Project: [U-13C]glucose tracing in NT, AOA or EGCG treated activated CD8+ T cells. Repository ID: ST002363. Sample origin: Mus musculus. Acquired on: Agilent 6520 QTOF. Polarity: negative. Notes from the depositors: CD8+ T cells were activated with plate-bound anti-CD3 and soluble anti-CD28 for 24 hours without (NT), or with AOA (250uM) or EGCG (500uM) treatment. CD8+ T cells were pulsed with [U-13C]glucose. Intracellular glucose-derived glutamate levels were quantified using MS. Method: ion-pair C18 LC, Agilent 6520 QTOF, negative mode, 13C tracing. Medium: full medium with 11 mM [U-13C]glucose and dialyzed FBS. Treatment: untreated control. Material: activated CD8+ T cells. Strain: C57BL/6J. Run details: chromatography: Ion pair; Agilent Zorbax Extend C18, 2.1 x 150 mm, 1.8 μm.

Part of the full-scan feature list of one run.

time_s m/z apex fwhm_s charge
592 160.841 1.9e3 27 -
593 164.942 1.3e3 3 -
593 256.952 1.3e3 4 -
593 204.960 1.2e3 2 -
594 204.963 1.5e3 8 -
594 178.978 2.4e3 24 -
596 240.910 1.8e3 30 -
597 304.914 1.5e3 18 -
598 204.960 1.4e3 7 -
602 164.941 1.2e3 2 -
603 164.944 1.2e3 2 -
606 204.964 1.3e3 7 -
611 164.944 1.3e3 9 -
614 240.910 1.8e3 10 -
616 280.939 1.2e3 10 -
616 204.963 1.6e3 4 -
620 102.951 1.2e3 7 -
622 204.963 1.5e3 2 -
623 304.915 1.2e3 5 -
623 240.911 1.5e3 7 -
625 204.961 1.5e3 1 -
625 280.939 1.2e3 14 -
627 204.959 1.8e3 6 -
628 184.950 1.5e3 7 -
628 298.943 2.8e3 6 -
628 210.950 1.3e3 4 -
628 222.971 1.2e3 2 -
629 274.960 4.0e3 4 -
629 306.936 1.2e3 3 -
629 324.942 2.1e3 5 -
629 246.966 1.6e3 6 -
629 316.946 1.3e3 6 -
630 210.953 1.3e3 3 -
630 222.973 1.2e3 1 -
633 204.963 1.5e3 7 -
634 164.944 1.4e3 6 -
636 304.912 1.3e3 10 -
637 280.936 1.2e3 3 -
638 320.887 1.3e3 1 -
643 204.963 1.4e3 12 -
644 238.860 1.5e3 22 -
644 164.944 1.6e3 12 -
644 320.889 1.4e3 4 -
645 304.913 1.6e3 16 -
646 320.887 1.4e3 6 -
647 226.921 1.2e3 5 -
647 228.961 1.3e3 10 -
648 320.890 1.1e3 2 -
650 226.923 1.3e3 1 -
651 164.946 1.8e3 6 -
